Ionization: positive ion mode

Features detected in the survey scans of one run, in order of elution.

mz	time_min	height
663.660	15.99	2.5e1
571.489	15.99	2.0e1
380.340	15.99	1.9e1
618.597	16.00	7.5e1
644.616	16.00	4.1e1
532.493	16.00	3.0e1
357.272	16.00	2.3e1
648.655	16.01	6.2e1
624.648	16.01	5.6e1
607.604	16.01	5.1e1
496.490	16.01	2.6e1
610.627	16.02	6.6e1
250.183	16.02	6.5e1
614.574	16.02	5.0e1
546.498	16.02	3.3e1
573.519	16.02	3.3e1
665.411	16.02	3.1e1
485.307	16.02	2.0e1
514.540	16.02	1.9e1
245.882	16.02	1.9e1
726.681	16.02	1.7e1
193.159	16.02	1.7e1
101.011	16.02	1.6e1
228.196	16.02	6.9e1
691.691	16.02	1.9e1
406.335	16.03	5.7e1
591.565	16.03	5.2e1
584.611	16.03	2.9e1
718.729	16.03	2.5e1
103.958	16.03	2.3e1
284.917	16.03	2.1e1
554.576	16.04	6.7e1
632.619	16.04	6.5e1
522.507	16.04	4.3e1
332.298	16.04	3.7e1
684.643	16.04	3.0e1
535.489	16.04	2.9e1
533.497	16.04	2.1e1
222.151	16.05	7.6e1
275.277	16.05	4.9e1
561.519	16.05	3.7e1
644.608	16.06	4.8e1
666.678	16.06	4.5e1
200.168	16.06	4.5e1
586.526	16.06	3.3e1
542.569	16.06	3.2e1
682.661	16.06	2.9e1
687.643	16.06	2.2e1
667.707	16.06	2.0e1
142.991	16.06	1.7e1
662.674	16.07	4.8e1
553.554	16.07	4.2e1
690.685	16.07	4.2e1
563.545	16.07	4.0e1
508.283	16.07	2.0e1
136.023	16.07	1.7e1
582.605	16.08	7.1e1
538.544	16.08	6.5e1
536.520	16.08	6.0e1
567.574	16.08	5.4e1
623.626	16.08	5.3e1
560.524	16.08	4.6e1
670.640	16.08	3.5e1
569.596	16.08	3.4e1
659.639	16.08	3.3e1
661.650	16.08	2.8e1
112.517	16.08	2.3e1
570.467	16.08	2.1e1
483.463	16.08	2.0e1
115.965	16.08	1.5e1
622.630	16.08	7.4e1
182.193	16.08	3.9e1
484.503	16.08	2.6e1
643.607	16.08	2.5e1
492.457	16.08	2.3e1
223.992	16.08	2.1e1
339.355	16.08	1.8e1
630.599	16.09	6.4e1
600.550	16.09	4.0e1
601.547	16.09	3.0e1
656.615	16.09	3.0e1
597.622	16.09	3.0e1
401.286	16.09	2.6e1
500.515	16.09	1.7e1
715.697	16.09	1.7e1
522.502	16.10	4.8e1
637.653	16.10	4.5e1
589.555	16.10	3.8e1
496.483	16.10	3.4e1
702.683	16.10	3.0e1
648.651	16.11	6.1e1
245.889	16.11	2.6e1
716.716	16.11	2.5e1
103.962	16.11	2.4e1
540.555	16.12	6.2e1
649.642	16.12	4.1e1
647.642	16.12	3.5e1
722.656	16.12	1.6e1
618.595	16.13	7.4e1
658.630	16.13	4.8e1
664.681	16.13	4.7e1
569.584	16.13	3.3e1
532.482	16.13	3.1e1
357.268	16.13	2.7e1
284.305	16.13	2.6e1
700.677	16.13	2.4e1
734.734	16.13	1.9e1
646.630	16.13	6.5e1
536.527	16.13	5.7e1
595.604	16.13	5.7e1
615.558	16.13	3.4e1
684.658	16.13	3.4e1
629.570	16.13	3.3e1
657.599	16.13	2.3e1
640.682	16.13	2.2e1
726.670	16.13	2.1e1
363.301	16.13	1.8e1
744.698	16.13	1.6e1
624.634	16.14	6.2e1
524.527	16.14	5.0e1
549.514	16.14	3.3e1
558.512	16.14	3.2e1
675.658	16.14	2.9e1
577.395	16.14	1.4e1
591.569	16.15	4.2e1
623.633	16.15	4.1e1
546.513	16.15	3.4e1
597.612	16.15	3.2e1
587.520	16.15	3.0e1
186.984	16.15	2.0e1
707.505	16.15	1.5e1
355.286	16.15	1.4e1
576.552	16.16	7.3e1
534.513	16.16	4.9e1
628.585	16.16	4.8e1
656.612	16.16	4.2e1
642.591	16.16	3.5e1
679.687	16.16	3.0e1
494.476	16.16	2.9e1
112.521	16.16	2.5e1
223.998	16.16	2.1e1
100.013	16.16	1.8e1
500.522	16.16	1.7e1
630.610	16.17	5.6e1
644.613	16.17	5.5e1
660.650	16.18	5.8e1
548.524	16.18	5.3e1
638.661	16.18	5.1e1
601.537	16.18	3.8e1
567.564	16.18	3.5e1
665.661	16.18	3.4e1
506.477	16.18	2.7e1
738.728	16.18	1.6e1
501.401	16.18	1.5e1
624.653	16.19	5.6e1
678.683	16.19	4.9e1
250.184	16.19	4.6e1
311.324	16.19	4.2e1
600.549	16.19	3.7e1
301.297	16.19	3.3e1
643.592	16.19	3.2e1
570.593	16.19	3.0e1
584.616	16.19	2.9e1
266.243	16.19	2.5e1
284.918	16.19	1.9e1
483.465	16.19	1.6e1
486.506	16.19	1.5e1
290.213	16.19	7.4e1
268.228	16.19	7.3e1
664.670	16.19	5.0e1
250.180	16.19	4.9e1
595.592	16.19	4.6e1
539.548	16.19	3.0e1
671.631	16.19	3.0e1
480.449	16.19	2.3e1
604.581	16.20	7.4e1
590.575	16.20	6.9e1
688.682	16.20	3.7e1
182.964	16.20	2.9e1
611.644	16.20	2.8e1
557.456	16.20	1.8e1
545.492	16.20	1.6e1
562.539	16.21	6.3e1
540.555	16.21	5.8e1
672.650	16.21	5.5e1
526.535	16.21	4.4e1
614.562	16.21	4.3e1
535.504	16.21	3.2e1
698.673	16.21	3.0e1
102.091	16.21	1.9e1
538.539	16.22	6.5e1
662.661	16.22	6.2e1
563.532	16.22	3.8e1
718.711	16.22	3.1e1
657.612	16.22	2.9e1
408.366	16.22	1.8e1
136.023	16.22	1.7e1
754.707	16.22	1.4e1
648.646	16.23	7.4e1
676.667	16.23	5.7e1
